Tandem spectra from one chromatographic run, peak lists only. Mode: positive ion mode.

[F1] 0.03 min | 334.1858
m/z,Relative
317.1686,1000
101.1346,433
169.1413,403
171.1592,361
99.1008,328
115.1036,309
113.1230,308
299.2945,292
111.1225,273
157.2022,217
167.0196,211
109.1100,184
123.1419,157
149.1510,146
131.1575,101
271.0974,94
155.1637,92
257.2361,91

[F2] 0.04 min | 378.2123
m/z,Relative
361.2543,1000
99.0372,893
157.1391,810
343.2529,583
115.0489,516
97.0834,467
123.1609,302
113.0876,299
141.1017,263
111.0580,261
101.0967,241
318.1230,221
248.1014,195
125.0859,115
137.1024,107
159.0529,98
143.0832,92
327.3462,91

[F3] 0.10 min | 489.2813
m/z,Relative
471.1528,1000
480.8623,974
472.3058,720
454.3129,273
359.2475,227
429.2265,204
431.3047,159
445.2539,146
269.1475,123
402.4646,119
369.1136,116
412.2405,109
443.4945,108
283.1696,103
227.1609,96
245.0193,92
413.1347,90
426.2395,90

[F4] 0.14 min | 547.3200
m/z,Relative
529.3138,1000
530.2847,676
512.3201,432
417.2910,410
489.2521,218
459.3347,212
487.2157,181
503.1459,167
511.5603,164
449.1505,158
427.1637,129
432.9512,107
361.2882,106
341.2669,104
259.1989,101
471.4314,98
431.3011,97
528.2132,95

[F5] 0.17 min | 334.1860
m/z,Relative
317.1399,1000
169.0695,296
316.2160,292
171.1083,254
157.0529,234
115.0953,226
101.0300,219
167.1494,198
299.1559,186
99.1294,180
149.1241,174
97.0984,163
257.0672,131
123.1446,127
113.0998,123
187.1692,112
111.0892,97
125.0286,74

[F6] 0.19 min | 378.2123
m/z,Relative
361.1704,1000
99.0589,619
157.0807,522
360.1096,453
115.0560,326
97.0711,232
111.0757,231
343.1903,187
141.1724,179
113.0845,170
139.0737,152
248.1234,141
101.0849,135
123.0504,128
301.2691,120
92.9994,111
108.9843,107
95.1155,107

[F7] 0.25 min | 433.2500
m/z,Relative
416.2485,1000
415.2249,580
398.3082,133
345.1707,92
356.2090,85
373.2573,83
397.3041,81
323.0444,68
387.3881,65
113.1106,59
320.8078,56
303.2913,44
263.2943,43
313.1999,42
244.9250,42

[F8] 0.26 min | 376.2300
m/z,Relative
359.1846,1000
157.0718,627
341.1276,536
99.0584,480
358.3753,162
113.1506,94
123.0421,85
115.1385,85
299.1733,83
111.1410,77
125.0790,74
301.2670,69
141.0520,65
169.1200,58
109.1213,54
325.2168,53
215.1534,50
167.1888,46

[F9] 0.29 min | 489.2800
m/z,Relative
471.3063,1000
480.8582,705
472.3538,703
454.3116,287
359.2921,234
429.3138,192
401.2708,157
413.3756,155
431.2142,150
445.3267,133
253.1331,106
271.1786,103
444.4146,101
443.3098,89
391.2444,85
427.1178,83
412.3942,81
477.7026,76

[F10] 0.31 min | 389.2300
m/z,Relative
372.2887,1000
371.2748,549
329.0412,126
354.2284,116
331.3122,104
343.1970,66
361.3456,63
169.1857,54
353.3135,54
347.2189,49
269.1574,47
311.1276,46
255.1487,44
197.0527,42

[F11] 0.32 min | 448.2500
m/z,Relative
431.2337,1000
413.2383,380
430.4875,338
318.1657,318
169.0824,236
371.2036,150
157.0826,129
115.1153,118
109.1442,99
97.1193,98
186.9583,83
204.1692,78
141.1439,74
112.9707,74
432.1375,73
397.1774,69
125.0920,63
137.1238,63

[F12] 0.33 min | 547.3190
m/z,Relative
529.3657,1000
530.2819,852
417.2641,661
487.2767,333
503.2803,303
512.2833,284
489.3724,276
427.2265,249
511.2758,206
459.1751,186
473.3033,182
403.2760,182
327.1233,181
470.2049,147
269.1300,134
471.2643,123
288.9288,122
345.1457,114

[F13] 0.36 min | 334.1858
m/z,Relative
317.2365,1000
171.1105,414
101.0771,317
316.2173,303
299.1312,261
97.0794,225
99.0661,197
157.1385,179
113.0671,177
169.1115,172
149.1562,145
167.1877,143
111.0883,139
115.1346,127
123.1187,119
139.1416,112
141.1064,98
125.0389,96

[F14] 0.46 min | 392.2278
m/z,Relative
375.1856,1000
374.3659,454
357.1537,413
113.0479,341
157.1868,231
99.0403,208
280.1845,182
115.1333,155
149.0642,155
97.1179,152
315.2028,139
127.0929,125
329.1287,110
111.1174,110
150.0652,104
123.1286,101
171.0890,100
332.3220,93

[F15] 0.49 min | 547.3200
m/z,Relative
529.3105,1000
417.3196,772
530.2654,634
512.3189,472
487.2771,318
427.1201,284
528.4554,273
459.3076,259
489.3074,253
359.1468,241
511.3817,216
449.3056,167
538.8055,149
285.1407,146
257.2635,142
472.4158,141
485.4623,136
361.2495,132

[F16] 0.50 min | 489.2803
m/z,Relative
471.1929,1000
472.2224,987
480.7897,851
454.0834,376
431.2006,272
429.3312,198
391.1609,184
369.2140,175
401.1972,162
359.2275,130
255.2324,125
445.3263,119
299.1646,113
415.2915,109
411.1119,104
289.2087,83
329.1630,83
307.1333,78

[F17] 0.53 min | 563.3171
m/z,Relative
545.4427,1000
546.3333,606
503.3600,436
528.3914,301
433.4058,283
475.3705,245
432.7286,202
487.3393,183
505.4966,169
405.1626,165
544.7582,150
377.1758,150
527.4890,147
501.3273,126
288.9735,119
390.1676,118
465.1566,116
448.6920,113

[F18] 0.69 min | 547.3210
m/z,Relative
529.2177,1000
530.1747,836
417.2609,521
512.3523,499
489.2502,378
487.2581,336
503.1979,193
473.3550,161
453.3383,159
373.1965,155
359.3237,140
375.2149,139
427.3007,137
470.3210,136
287.2754,128
303.1916,126
459.4171,121
341.2176,117

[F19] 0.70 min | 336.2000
m/z,Relative
318.1425,1000
319.2033,771
301.2274,350
97.0985,234
123.1574,192
276.1182,172
300.3569,152
278.2126,142
294.2334,127
157.1562,123
95.0823,123
273.2958,108
285.0941,105
206.1888,93
269.2166,78
113.0769,77
111.1407,75
179.1848,71

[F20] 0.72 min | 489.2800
m/z,Relative
480.7709,1000
471.2003,979
472.2885,690
454.2438,263
429.2944,174
431.2434,161
359.2520,150
453.3340,138
401.3492,136
412.2101,126
391.1463,104
371.0871,101
369.1380,97
271.0668,84
123.0688,71
305.0485,70
255.0823,69
283.1189,67

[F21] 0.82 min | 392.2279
m/z,Relative
375.0970,1000
357.1158,404
374.0694,386
113.1379,258
157.0698,170
99.0858,139
280.2357,127
97.0480,127
111.1313,117
329.2609,102
127.1347,102
115.1557,101
123.1178,94
149.1046,89
169.0933,88
341.2634,85
125.1128,79
332.2212,70

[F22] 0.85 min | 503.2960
m/z,Relative
486.2661,1000
485.3337,890
468.3322,380
415.3538,301
443.1273,231
457.3427,195
383.3110,179
445.3897,163
371.3557,159
373.2415,148
273.2715,148
441.2617,138
286.2023,127
467.4013,127
484.1782,114
459.2975,108
429.3079,107
494.4857,105

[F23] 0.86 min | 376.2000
m/z,Relative
359.2001,1000
157.1331,538
341.1873,410
99.0481,374
358.3902,143
97.0863,96
113.0768,87
169.1726,84
115.1211,70
299.1925,64
301.2663,50
109.1486,47
141.1000,46
215.1345,45
101.1394,45
357.3402,42

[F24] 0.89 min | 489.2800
m/z,Relative
471.2745,1000
472.2628,875
480.8380,752
454.2857,321
429.3146,271
412.2422,211
431.2526,169
359.2355,165
413.2626,143
477.7944,139
369.2702,131
453.3983,116
401.2366,107
209.1222,93
415.2069,93
470.1187,93
271.1027,90
445.2257,89

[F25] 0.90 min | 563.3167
m/z,Relative
545.3441,1000
503.3760,524
433.3640,397
546.3244,390
505.2962,310
528.2906,307
432.3257,193
519.1407,183
554.6597,176
443.3244,168
544.3698,159
459.3992,153
475.4989,152
348.6945,147
389.2789,142
359.2477,136
517.3921,133
527.2800,128

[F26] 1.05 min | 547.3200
m/z,Relative
529.3190,1000
530.2845,968
417.3388,487
512.2651,474
459.1840,273
487.3764,250
489.2266,236
427.2352,221
449.2354,203
511.3922,158
503.2486,158
343.2037,155
538.2516,135
453.2744,135
471.2661,132
255.2186,125
473.2761,122
362.1385,118

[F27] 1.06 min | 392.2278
m/z,Relative
375.1230,1000
374.3091,507
357.1364,424
113.0513,295
157.0543,276
99.0522,273
149.0482,193
97.0933,156
171.1116,145
115.0664,127
127.0878,118
329.2437,116
141.1157,114
150.0162,112
109.0685,109
373.2244,104
167.1252,103
341.2057,99

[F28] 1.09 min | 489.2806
m/z,Relative
472.3066,1000
480.8699,807
471.3348,778
429.2453,289
454.3087,283
412.4961,159
445.3314,149
391.0594,137
431.3740,136
359.1616,131
401.2386,120
470.6509,101
453.3030,96
270.1578,89
281.2963,88
369.2742,81
415.1371,77
438.3346,72

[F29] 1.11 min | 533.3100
m/z,Relative
515.2185,1000
516.3389,756
524.8981,538
403.2288,384
473.2736,351
445.2571,295
475.2834,278
498.3405,245
522.0305,138
456.0525,126
245.0524,116
457.2296,111
386.9458,107
305.0833,100
419.3472,100
269.1038,98
343.2395,97
415.1504,96

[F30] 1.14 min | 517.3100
m/z,Relative
499.2679,1000
500.4074,910
482.3330,413
457.3346,394
429.2047,382
387.2097,357
397.1116,216
459.1815,192
255.2358,170
251.1905,168
508.8066,166
269.0740,164
327.1883,161
329.2876,161
481.3868,147
239.1562,147
440.2139,134
267.1656,129

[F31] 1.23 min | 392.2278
m/z,Relative
375.1453,1000
374.2330,469
357.1665,463
157.0632,324
99.0319,311
113.0176,301
149.0506,212
97.0578,212
127.0470,157
329.2999,128
123.0593,112
280.1749,109
115.0810,96
356.1448,95
150.0493,95
141.0329,86
279.2063,74
199.1513,70

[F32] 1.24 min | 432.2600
m/z,Relative
416.2485,1000
415.3209,495
398.2249,210
373.1013,153
313.1179,99
113.0724,89
375.2594,74
397.3339,71
123.1360,68
387.2960,62
321.0220,61
414.3546,59
99.1276,59
303.0888,59
335.1884,57
416.9089,52
169.1989,44
333.2387,43

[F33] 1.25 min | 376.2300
m/z,Relative
359.1980,1000
157.0540,526
341.0727,499
99.0425,341
358.3908,161
97.0806,101
299.2863,80
141.1131,80
169.1430,69
123.1396,64
111.1208,64
115.0487,64
109.0915,59
171.2029,49
153.1821,46

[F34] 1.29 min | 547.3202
m/z,Relative
529.2367,1000
530.3030,706
417.2137,525
512.4108,357
459.3293,238
487.2874,219
427.1167,181
255.1927,170
489.2328,166
511.4737,163
503.3986,142
359.2587,136
470.2238,131
361.2708,124
449.2390,123
515.2863,112
429.3106,96
433.2498,95

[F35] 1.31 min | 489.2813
m/z,Relative
471.1133,1000
472.1921,568
480.8809,422
454.3415,275
359.2536,205
453.3421,139
431.2413,110
283.1744,104
387.0829,100
169.1349,98
181.1536,93
443.3004,81
412.2886,76
335.2288,75
303.2303,73
263.1111,73
401.2693,68
391.2240,68

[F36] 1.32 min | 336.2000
m/z,Relative
318.1882,1000
319.2686,514
301.2911,254
115.1000,234
276.1567,137
101.1294,117
99.0541,100
145.1785,95
97.1163,81
201.1039,79
248.2833,79
290.2747,73
273.2855,72
168.0943,59
269.1852,57
292.2559,57
169.1089,52
117.1512,48

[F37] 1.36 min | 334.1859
m/z,Relative
317.1316,1000
169.1643,375
99.0638,356
101.1314,347
316.1713,347
115.1297,334
113.0630,309
157.0104,298
149.0755,288
171.2067,265
204.1891,251
299.1723,250
123.1282,198
167.1272,176
257.1853,176
274.2038,168
215.1866,158
131.1227,136

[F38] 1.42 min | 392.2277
m/z,Relative
375.1870,1000
374.3360,422
357.1627,348
157.0448,244
99.1105,231
113.0150,193
148.9911,170
97.1353,164
115.0917,107
123.1417,101
280.1419,101
329.1997,94
127.0359,90
101.1312,81
109.1099,76
332.3160,75
171.1565,74
141.0284,71

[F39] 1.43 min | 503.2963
m/z,Relative
485.2606,1000
486.2627,860
373.1164,336
468.3207,280
415.2701,235
443.2310,169
445.4147,150
405.1045,148
286.1208,148
484.3152,131
303.1461,108
429.4551,106
459.3095,100
299.1592,94
371.2110,94
239.2306,88
309.2100,82
440.2373,81

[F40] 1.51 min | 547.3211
m/z,Relative
529.2928,1000
530.3249,747
417.3707,485
487.2438,417
512.2931,287
489.4357,256
343.0469,219
503.2491,187
427.2174,183
471.3933,177
415.2859,158
401.3097,153
470.3043,149
511.5552,138
459.3831,133
357.3446,125
485.4112,122
303.2805,110

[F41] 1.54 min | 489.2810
m/z,Relative
471.1839,1000
472.2293,879
480.9115,615
454.3201,230
412.2158,191
359.1199,164
453.1446,153
429.1992,147
401.2728,109
431.4176,86
391.2406,82
357.1324,76
270.2186,74
251.0373,74
343.2185,73
375.2292,68
385.1639,67
315.2401,67

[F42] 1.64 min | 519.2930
m/z,Relative
501.2845,1000
502.3791,503
459.2605,327
484.3847,231
461.3069,202
389.2640,191
483.3011,171
457.3829,127
475.3596,123
419.3434,117
431.3716,109
442.2491,107
123.1558,99
399.2915,88
473.4124,86
249.1868,81
373.3616,80
445.2649,75

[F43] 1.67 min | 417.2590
m/z,Relative
401.2046,1000
383.1636,303
400.4118,205
341.2469,127
99.0146,90
157.0656,86
139.0586,67
123.0533,63
358.2772,60
112.9821,56
169.0720,46
355.2397,43
97.1138,41

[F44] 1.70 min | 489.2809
m/z,Relative
471.2928,1000
472.3015,924
480.8015,905
454.3098,355
429.2752,240
470.5634,232
453.3199,172
401.2473,156
359.4203,143
391.1595,122
389.2041,117
283.1684,111
431.3058,106
445.2776,99
287.2822,99
357.2018,94
229.1269,90
351.2306,81

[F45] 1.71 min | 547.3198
m/z,Relative
529.3822,1000
530.3846,811
417.2349,516
512.3765,401
487.2868,286
489.4814,169
449.2856,146
528.7115,124
470.2252,123
503.3960,119
271.1883,113
452.3313,112
471.3596,112
459.2240,99
357.1640,92
433.3771,83
485.4439,82
283.1032,81

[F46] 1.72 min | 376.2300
m/z,Relative
359.1632,1000
157.1292,553
341.1769,422
99.0272,377
358.1580,118
299.0637,81
169.2000,77
113.0662,70
316.1802,54
101.0849,53
123.1552,51
301.1995,46
171.1809,46
141.0576,46

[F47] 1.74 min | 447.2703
m/z,Relative
431.1369,1000
413.1183,379
318.1932,255
169.0095,175
115.0671,149
157.0660,127
123.0844,117
113.0935,109
371.1931,107
99.0579,105
429.7613,102
109.0963,102
141.0613,100
97.0990,88
111.0902,77
381.2234,71
137.0266,64
204.2142,62

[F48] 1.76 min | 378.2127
m/z,Relative
361.1541,1000
99.0565,904
157.1029,559
360.2756,439
343.1510,416
248.0096,338
113.0919,258
141.0883,248
123.0815,230
101.0295,229
318.3681,149
95.0135,127
159.1855,119
131.0932,111
127.1530,100
155.1502,96
142.1411,84
289.3557,80

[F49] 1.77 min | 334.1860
m/z,Relative
317.2195,1000
113.0034,443
169.1789,374
171.1808,317
157.1069,271
149.1844,254
299.2051,237
167.1491,230
99.1263,225
115.1335,221
101.1191,215
109.0572,203
111.0970,123
123.1386,109
125.1403,81
274.1444,81
155.1011,78
241.1395,76

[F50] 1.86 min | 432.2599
m/z,Relative
416.2469,1000
415.3044,595
398.2219,157
345.2048,103
387.1921,100
375.2421,90
397.2437,89
373.1982,83
323.0669,55
287.2071,54
389.2626,54
303.1761,52
320.9236,51
123.1030,48
165.0748,41

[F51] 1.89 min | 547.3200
m/z,Relative
529.1842,1000
530.2431,616
417.2061,563
512.2543,303
489.2850,242
487.3851,230
449.1243,223
471.2990,181
427.1343,153
501.3453,146
511.2391,144
503.1945,138
470.3982,127
343.1988,126
443.2704,126
485.2924,125
123.0521,122
389.1493,114

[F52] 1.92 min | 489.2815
m/z,Relative
472.2782,1000
471.2831,926
480.8961,547
454.2400,259
359.2513,258
429.1994,226
445.3582,140
453.3929,130
443.2744,126
401.2855,118
412.3150,118
391.1057,98
313.1985,96
470.2646,94
341.0815,93
317.1669,87
413.2919,86
457.3733,84

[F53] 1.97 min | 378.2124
m/z,Relative
361.2832,1000
360.1949,758
99.0298,640
157.1545,584
97.0937,490
343.1980,368
115.0683,360
113.1256,351
248.1924,304
101.1357,290
231.1487,238
123.0647,237
111.1453,177
318.2633,156
142.1037,115
173.1657,105
320.2929,90
125.1100,87

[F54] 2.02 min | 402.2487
m/z,Relative
386.1778,1000
385.2680,852
329.0824,406
283.2211,282
343.0682,171
368.1638,163
345.4026,154
357.3948,122
384.4469,116
326.1501,110
273.1955,102
367.3069,101
359.1816,94
255.1967,88
271.0129,77
305.0418,70
123.0440,65
195.1228,61

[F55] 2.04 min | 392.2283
m/z,Relative
375.1759,1000
374.3036,476
357.2167,372
113.1047,316
99.0061,278
157.1429,214
97.0300,206
149.0693,176
115.0948,161
123.0218,129
332.1074,117
111.0994,116
127.0754,105
373.1368,103
109.1500,98
341.1600,96
95.1043,90
329.2357,86

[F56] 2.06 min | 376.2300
m/z,Relative
359.1988,1000
157.0840,565
99.0360,398
341.2177,389
358.3550,163
113.1191,125
111.0795,76
141.0937,72
115.0526,70
299.1504,65
169.0915,63
123.1204,62
125.1366,54
109.0812,52
101.1402,52
215.1578,47
301.2194,45
316.3206,41

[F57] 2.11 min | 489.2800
m/z,Relative
471.3771,1000
472.2313,980
480.8322,895
454.2861,550
429.1298,358
359.2289,309
431.1006,203
480.0661,163
401.3405,153
445.4363,150
385.1727,139
369.1743,128
302.9625,127
412.2275,124
229.1929,121
453.4028,118
443.2195,115
239.1955,108

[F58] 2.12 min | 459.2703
m/z,Relative
450.7620,1000
441.3480,191
442.3123,191
427.8743,167
329.1009,65
403.2447,60
269.1340,54
401.1440,40

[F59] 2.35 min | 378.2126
m/z,Relative
369.3948,1000
361.1793,712
360.2866,368
343.1135,327
99.0954,309
157.1123,291
97.1079,190
354.9331,136
315.2321,100
359.6800,98
115.1473,96
248.2457,96
111.1211,91
141.0863,78
332.2230,73
155.1685,71
301.0844,70
273.8739,65

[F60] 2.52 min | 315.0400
m/z,Relative
283.0826,1000
297.1996,604
233.1148,374
255.0832,304
269.3014,197
298.1952,127
219.0159,112
271.3244,107
189.1246,95
169.1887,73
211.1813,73
278.9293,69
207.0841,63
123.1213,62
227.2787,62
181.1472,52
273.2436,44
187.1007,43

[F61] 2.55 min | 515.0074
m/z,Relative
186.9956,1000
268.9987,476
104.9922,333

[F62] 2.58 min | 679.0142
m/z,Relative
268.9985,1000
186.9955,465
104.9920,108
350.9187,42

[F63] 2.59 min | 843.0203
m/z,Relative
678.9229,1000
760.9191,482
514.9769,352
596.9711,127
433.0103,47

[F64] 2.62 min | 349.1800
m/z,Relative
289.1397,1000
291.2004,792
249.1609,790
331.2393,716
235.1410,503
267.0426,386
317.2130,364
123.1155,341
305.2333,254
247.2398,234
303.2487,231
261.1192,221
332.3478,199
193.0365,184
263.1640,182
185.1554,150
179.0950,149
195.1336,134

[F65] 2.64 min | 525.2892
m/z,Relative
443.0765,1000
395.1479,639
361.0864,588
465.1731,484
337.2155,356
281.1019,344
437.2463,323
374.9922,278
267.1226,243
295.0493,221
451.1349,218
251.1343,203
237.0990,202
325.1100,201
409.2308,195
411.2129,176
323.2105,173
209.0716,170

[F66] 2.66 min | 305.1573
m/z,Relative
287.1896,1000
245.1337,382
190.9800,322
223.1424,274
288.1460,208
259.2263,206
271.2456,194
137.1423,189
277.1703,176
201.2016,173
231.0792,169
189.1863,146
217.1079,143
273.0641,139
131.0345,139
227.1034,122
175.1570,99
290.9335,98

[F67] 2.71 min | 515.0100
m/z,Relative
186.9957,1000
268.9988,859
104.9922,241
268.9167,68

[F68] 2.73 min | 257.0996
m/z,Relative
239.2242,1000
175.1554,872
159.1812,502
211.1551,316
169.1606,292
213.1202,251
197.2101,179
215.1403,171
139.0821,160
240.1116,104
229.2179,101
151.0135,99
225.2263,88
183.1970,73
173.0681,73
155.1922,68
181.1666,67
224.0230,66

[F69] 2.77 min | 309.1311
m/z,Relative
291.1373,1000
249.1643,703
226.9937,510
251.1418,448
193.1556,201
221.1713,187
179.1573,173
263.1599,165
235.1785,164
247.1795,148
123.0534,136
209.1998,123
250.2529,120
207.1826,115
273.2867,110
137.1332,109
195.1075,104
181.1734,92

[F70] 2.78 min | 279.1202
m/z,Relative
261.1237,1000
191.1595,490
251.1603,245
233.1942,197
219.1211,161
205.0645,143
123.1241,129
243.2754,107
221.0779,103
197.1472,85
103.1339,84
147.0937,78
177.0268,70
237.2230,68
128.9530,62
137.0708,61
247.1578,60
195.0772,59

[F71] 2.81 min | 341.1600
m/z,Relative
209.0808,1000
323.2531,665
253.1191,467
259.1039,444
183.0621,422
281.2244,352
181.1918,317
267.0611,240
211.0875,220
193.1829,219
237.1130,212
123.0142,197
223.0400,177
295.0510,166
137.0527,155
324.1661,145
235.0705,133
305.2250,132

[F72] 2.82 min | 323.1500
m/z,Relative
305.2693,1000
263.0795,895
209.0406,561
223.0649,460
193.1678,409
235.1241,318
123.1320,250
137.1158,221
277.1239,218
265.1009,177
191.1974,149
175.1654,130
179.1703,126
249.1745,118
291.2057,108
287.2241,104
261.1633,95
295.2282,92

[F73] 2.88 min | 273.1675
m/z,Relative
255.1576,1000
256.1309,712
227.2746,269
245.2499,180
173.2209,138
215.1392,133
213.2103,130
230.9528,100
201.0662,97
228.1228,78
217.2326,75
115.0708,59
229.2267,57
127.1558,56
161.0951,56
175.1802,53
131.1532,52

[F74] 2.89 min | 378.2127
m/z,Relative
361.1368,1000
360.2298,707
99.0393,603
97.0753,562
157.0396,485
343.1826,469
115.0218,462
113.0262,410
123.1532,364
248.1566,245
141.0613,242
318.2256,228
111.1148,171
127.0904,168
301.3512,167
101.1031,166
155.1281,151
109.1069,148

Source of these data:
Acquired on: LTQ Velos ETD
Study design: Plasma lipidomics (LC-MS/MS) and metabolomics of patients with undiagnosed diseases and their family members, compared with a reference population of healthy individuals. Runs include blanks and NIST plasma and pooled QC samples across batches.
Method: LC-MS/MS lipidomics, positive mode
Run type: pooled QC
Title: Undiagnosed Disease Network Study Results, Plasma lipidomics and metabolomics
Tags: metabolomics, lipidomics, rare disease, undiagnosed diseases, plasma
